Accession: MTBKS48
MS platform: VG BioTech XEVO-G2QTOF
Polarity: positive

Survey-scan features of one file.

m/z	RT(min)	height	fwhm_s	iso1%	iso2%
158.959	4.23	5.8e2	1	-	-
681.182	4.23	4.4e2	1	-	-
1415.240	4.23	4.0e2	2	-	-
380.045	4.23	3.4e2	1	-	-
369.093	4.23	5.8e2	1	-	-
342.082	4.23	4.7e2	1	-	-
682.167	4.23	4.3e2	1	-	-
350.016	4.23	3.9e2	2	-	-
513.116	4.23	4.5e2	1	-	-
531.114	4.23	4.2e2	3	-	-
384.117	4.24	4.8e2	1	-	-
193.128	4.24	3.9e2	2	-	-
391.067	4.24	3.8e2	1	-	-
1076.196	4.24	3.7e2	2	-	-
392.042	4.24	7.5e2	3	-	-
527.104	4.24	6.6e2	2	35	-
192.039	4.24	6.1e2	1	-	-
1416.247	4.24	4.7e2	1	-	-
317.103	4.24	3.6e2	1	31	-
1021.220	4.24	3.3e2	1	-	-
339.115	4.24	4.6e2	1	-	-
358.111	4.24	3.3e2	2	-	-
737.086	4.24	4.4e2	1	-	-
206.056	4.24	4.1e2	1	-	-
561.171	4.24	5.7e2	1	-	-
1415.260	4.24	5.4e2	1	-	-
219.097	4.24	3.1e2	1	-	-
813.165	4.25	6.8e2	2	-	-
363.070	4.25	5.9e2	1	-	-
518.131	4.25	4.9e2	1	-	-
174.149	4.25	4.2e2	1	-	-
355.064	4.25	3.4e2	1	-	-
384.122	4.25	3.4e2	1	-	-
1415.212	4.25	3.1e2	1	-	-
231.063	4.25	7.3e2	2	-	-
342.089	4.25	5.8e2	2	-	-
393.080	4.25	4.1e2	2	-	-
1019.218	4.25	3.9e2	1	33	-
1021.230	4.25	3.4e2	1	-	-
413.016	4.25	3.3e2	1	-	-
547.144	4.25	3.2e2	1	-	-
155.071	4.25	5.5e2	1	-	-
355.124	4.25	4.8e2	1	-	-
193.050	4.25	4.4e2	3	-	-
1197.292	4.25	3.4e2	1	-	-
339.108	4.25	6.4e2	1	-	-
369.095	4.25	6.7e2	1	-	-
458.118	4.25	4.0e2	1	49	-
619.072	4.25	3.5e2	2	-	-
385.129	4.25	3.3e2	1	-	-
391.069	4.26	6.4e2	1	-	-
573.272	4.26	5.7e2	1	-	-
545.132	4.26	4.7e2	2	46	-
350.010	4.26	4.5e2	1	-	-
379.055	4.26	4.3e2	1	-	-
814.164	4.26	3.5e2	2	-	-
1179.286	4.26	3.4e2	1	-	-
257.103	4.26	3.4e2	1	-	-
1184.292	4.26	6.2e2	1	-	-
815.156	4.26	3.9e2	1	-	-
601.067	4.26	3.6e2	1	-	-
193.045	4.26	3.0e2	1	-	-
679.143	4.26	7.2e2	1	-	-
503.119	4.26	5.3e2	1	-	-
380.050	4.26	3.0e2	1	-	-
209.044	4.26	7.7e2	2	17	-
194.058	4.26	3.7e2	3	-	-
324.076	4.26	3.5e2	0	-	-
1179.265	4.26	3.0e2	1	91	-
562.155	4.27	4.7e2	1	-	-
384.111	4.27	4.2e2	2	-	-
1074.151	4.27	3.6e2	3	-	-
326.058	4.27	3.1e2	1	-	-
137.060	4.27	5.5e2	3	-	-
335.155	4.27	4.7e2	1	-	-
545.128	4.27	3.6e2	1	-	-
355.117	4.27	3.4e2	1	-	-
458.105	4.27	3.2e2	1	-	-
193.054	4.27	3.2e2	1	-	-
275.057	4.27	3.1e2	2	-	-
229.975	4.27	3.8e2	2	-	-
436.174	4.27	5.0e2	0	-	-
186.956	4.27	4.7e2	1	-	-
1212.293	4.27	3.3e2	2	92	44
1075.178	4.28	3.1e2	1	-	-
1211.327	4.28	3.0e2	3	-	-
335.160	4.28	7.8e2	3	-	-
127.038	4.28	3.0e2	1	-	-
464.222	4.28	7.9e2	1	-	-
574.275	4.28	3.9e2	1	-	-
192.045	4.28	3.4e2	1	-	-
169.979	4.28	4.9e2	2	-	-
154.990	4.28	4.8e2	3	-	-
155.068	4.28	4.0e2	2	-	-
229.979	4.28	3.3e2	1	-	-
433.116	4.28	3.0e2	1	-	-
207.140	4.28	3.9e2	1	-	-
177.053	4.28	3.8e2	1	-	-
545.143	4.28	3.1e2	1	-	-
735.074	4.29	3.1e2	1	-	-
